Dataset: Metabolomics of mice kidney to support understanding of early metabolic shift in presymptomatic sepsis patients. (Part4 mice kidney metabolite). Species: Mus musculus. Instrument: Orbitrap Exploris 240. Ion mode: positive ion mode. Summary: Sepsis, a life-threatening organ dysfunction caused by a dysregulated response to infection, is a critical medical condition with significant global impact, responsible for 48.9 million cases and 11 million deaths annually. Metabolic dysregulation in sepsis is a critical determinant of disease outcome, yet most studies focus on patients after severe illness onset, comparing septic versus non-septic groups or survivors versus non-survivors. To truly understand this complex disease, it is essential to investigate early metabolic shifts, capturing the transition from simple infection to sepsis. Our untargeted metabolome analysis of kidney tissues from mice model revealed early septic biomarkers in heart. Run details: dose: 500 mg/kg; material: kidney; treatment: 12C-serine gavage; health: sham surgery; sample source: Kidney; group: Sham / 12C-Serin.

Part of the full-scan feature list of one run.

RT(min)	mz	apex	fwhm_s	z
6.51	790.911	3.1e5	3	-
6.51	748.384	3.0e5	3	-
6.51	727.094	2.1e5	4	-
6.53	387.260	1.5e6	5	-
6.53	316.212	9.2e5	2	-
6.53	603.001	9.1e5	3	3
6.53	541.608	8.4e5	3	3
6.53	745.926	7.7e5	3	2
6.53	166.086	7.1e5	3	-
6.53	401.287	6.4e5	3	-
6.53	798.948	6.3e5	3	2
6.53	446.260	6.2e5	3	-
6.53	811.908	6.0e5	3	-
6.53	526.961	5.7e5	3	-
6.53	174.149	5.5e5	3	-
6.53	72.081	4.9e5	6	-
6.53	409.242	4.3e5	5	-
6.53	533.349	4.3e5	3	-
6.53	477.770	4.2e5	3	-
6.53	130.086	4.2e5	4	-
6.53	670.032	3.0e5	4	-
6.53	414.248	2.7e5	3	-
6.53	618.349	2.5e5	4	-
6.53	452.753	2.1e5	3	-
6.54	636.358	9.8e5	3	3
6.54	491.250	9.0e5	3	-
6.54	497.620	9.0e5	3	3
6.54	673.358	7.0e5	3	2
6.54	297.127	5.2e5	3	-
6.54	606.358	5.2e5	3	-
6.54	508.239	5.2e5	3	-
6.54	606.608	5.1e5	3	-
6.54	665.369	4.9e5	3	-
6.54	414.188	4.1e5	3	-
6.54	335.716	3.2e5	3	-
6.54	484.276	3.2e5	3	-
6.54	185.128	2.8e5	3	-
6.54	573.334	2.4e5	4	-
6.54	564.288	2.4e5	4	-
6.54	762.780	2.3e5	3	-
6.55	256.166	8.9e5	2	-
6.55	601.288	8.8e5	3	2
6.55	682.380	8.7e5	3	2
6.55	257.150	8.0e5	2	-
6.55	429.584	7.1e5	3	-
6.55	682.130	6.7e5	3	2
6.55	386.719	6.7e5	3	-
6.55	624.842	6.3e5	3	2
6.55	657.431	5.8e5	3	-
6.55	534.296	5.7e5	3	2
6.55	787.913	5.6e5	3	2
6.55	658.698	5.5e5	3	3
6.55	643.872	5.5e5	3	2
6.55	360.213	3.7e5	3	-
6.55	684.077	3.3e5	2	3
6.55	513.309	3.3e5	3	-
6.55	513.560	3.0e5	3	-
6.55	637.829	2.7e5	7	-
6.55	909.170	2.5e5	3	3
6.55	619.954	2.5e5	3	-
6.55	712.391	2.1e5	5	-
6.56	782.931	1.2e6	3	2
6.56	738.715	1.1e6	3	3
6.56	554.539	8.2e5	3	-
6.56	488.308	6.6e5	3	-
6.56	554.790	5.6e5	3	-
6.56	345.213	4.9e5	3	-
6.56	503.325	4.6e5	3	-
6.56	372.202	3.6e5	3	-
6.56	252.166	3.4e5	3	-
6.56	621.017	2.7e5	3	3
6.56	494.280	2.6e5	3	-
6.56	403.255	2.3e5	9	-
6.56	735.261	2.1e5	3	-
6.56	690.382	2.0e5	3	-
6.57	233.150	1.8e6	3	-
6.57	651.917	1.7e6	3	2
6.57	434.947	1.7e6	3	3
6.57	478.272	9.9e5	3	-
6.57	586.979	7.6e5	3	3
6.57	255.132	5.6e5	3	-
6.57	554.986	5.5e5	3	3
6.57	683.730	3.7e5	3	-
6.57	364.227	3.7e5	3	-
6.57	575.322	3.2e5	4	-
6.57	764.459	2.4e5	3	3
6.57	201.123	2.1e5	5	-
6.57	730.402	2.0e5	3	-
6.58	132.102	1.7e6	3	-
6.58	253.152	1.6e6	3	-
6.58	260.161	1.4e6	3	-
6.58	282.143	1.1e6	3	-
6.58	581.806	1.0e6	3	2
6.58	332.218	9.3e5	3	-
6.58	582.056	8.4e5	3	-
6.58	578.359	6.5e5	3	2
6.58	667.342	4.7e5	4	2
6.58	874.831	4.3e5	3	-
6.58	223.154	2.0e5	10	-
6.59	469.602	1.9e6	3	3
6.59	329.150	1.7e6	3	-
6.59	371.235	8.9e5	3	-
6.59	295.165	8.2e5	3	-
6.59	713.718	7.5e5	3	-
6.59	399.260	6.8e5	4	-
6.59	780.413	6.0e5	3	-
6.59	697.705	5.5e5	3	3
6.59	654.026	4.8e5	3	3
6.59	874.629	4.3e5	3	-
6.59	875.031	3.6e5	3	-
6.59	709.047	3.1e5	3	3
6.59	406.748	2.8e5	3	-
6.59	835.199	2.7e5	3	-
6.59	187.108	2.4e5	7	-
6.59	671.358	2.2e5	3	-
6.60	489.275	1.7e6	3	2
6.60	346.234	1.6e6	3	-
6.60	644.909	1.3e6	3	2
6.60	430.275	1.0e6	3	3
6.60	846.468	9.8e5	3	2
6.60	302.207	9.7e5	3	-
6.60	637.344	9.4e5	3	3
6.60	511.794	8.9e5	3	2
6.60	368.216	8.2e5	3	-
6.60	458.309	7.0e5	3	-
6.60	415.219	6.8e5	3	-
6.60	614.376	5.4e5	3	2
6.60	324.190	5.2e5	3	-
6.60	497.480	5.0e5	4	2
6.60	490.286	5.0e5	3	-
6.60	850.159	4.4e5	3	3
6.60	772.420	4.1e5	3	3
6.60	171.113	4.1e5	4	-
6.60	772.245	3.9e5	3	2
6.60	926.902	2.2e5	3	-
6.61	478.265	2.0e6	3	3
6.61	637.078	1.6e6	3	2
6.61	331.989	1.5e6	3	3
6.61	712.869	1.4e6	3	1
6.61	256.166	1.3e6	3	-
6.61	336.192	1.3e6	3	-
6.61	257.150	1.2e6	3	-
6.61	636.826	1.1e6	3	2
6.61	296.158	1.1e6	3	-
6.61	549.783	1.0e6	3	2
6.61	574.319	7.3e5	3	-
6.61	758.965	7.2e5	2	-
6.61	680.412	6.7e5	3	2
6.61	853.709	6.6e5	2	-
6.61	288.192	6.5e5	3	-
6.61	853.833	6.2e5	3	-
6.61	759.187	6.1e5	3	-
6.61	453.943	5.6e5	3	3
6.61	358.174	5.2e5	3	-
6.61	433.748	5.1e5	3	-
6.61	310.174	3.8e5	2	-
6.61	759.408	3.8e5	3	-
6.61	637.869	3.7e5	3	-
6.61	553.840	2.9e5	3	-
6.61	395.263	2.4e5	4	-
6.62	413.756	1.4e6	3	-
6.62	518.801	1.4e6	3	2
6.62	524.793	1.2e6	3	-
6.62	255.132	1.1e6	3	-
6.62	561.299	7.7e5	3	-
6.62	561.049	6.8e5	2	-
6.62	568.346	6.3e5	4	2
6.62	748.399	5.0e5	3	-
6.62	586.670	2.7e5	3	-
6.62	169.086	2.4e5	5	-
6.62	171.101	2.1e5	15	-
6.62	642.329	1.8e5	3	-
6.64	853.438	1.9e6	3	3
6.64	640.581	1.8e6	3	2
6.64	373.245	1.5e6	3	-
6.64	553.660	1.4e6	3	3
6.64	671.446	1.4e6	3	-
6.64	640.331	1.3e6	3	2
6.64	623.842	1.3e6	4	2
6.64	623.592	1.0e6	4	2
6.64	560.103	9.8e5	3	-
6.64	559.853	9.7e5	3	2
6.64	746.134	9.4e5	3	3
6.64	854.438	8.6e5	3	-
6.64	514.982	7.2e5	3	3
6.64	829.987	6.3e5	3	2
6.64	830.094	5.2e5	3	-
6.64	854.775	4.7e5	3	-
6.64	845.439	4.6e5	3	-
6.64	831.617	4.0e5	3	-
6.64	830.427	3.5e5	3	-
6.64	845.189	3.4e5	3	-
6.64	831.412	3.0e5	3	-
6.64	283.126	2.8e5	3	-
6.64	213.160	2.6e5	9	-
6.65	346.180	2.0e6	3	1
6.65	607.848	7.1e5	3	2
6.65	392.750	6.3e5	3	-
6.65	359.229	5.5e5	5	-
6.65	651.707	4.8e5	2	3
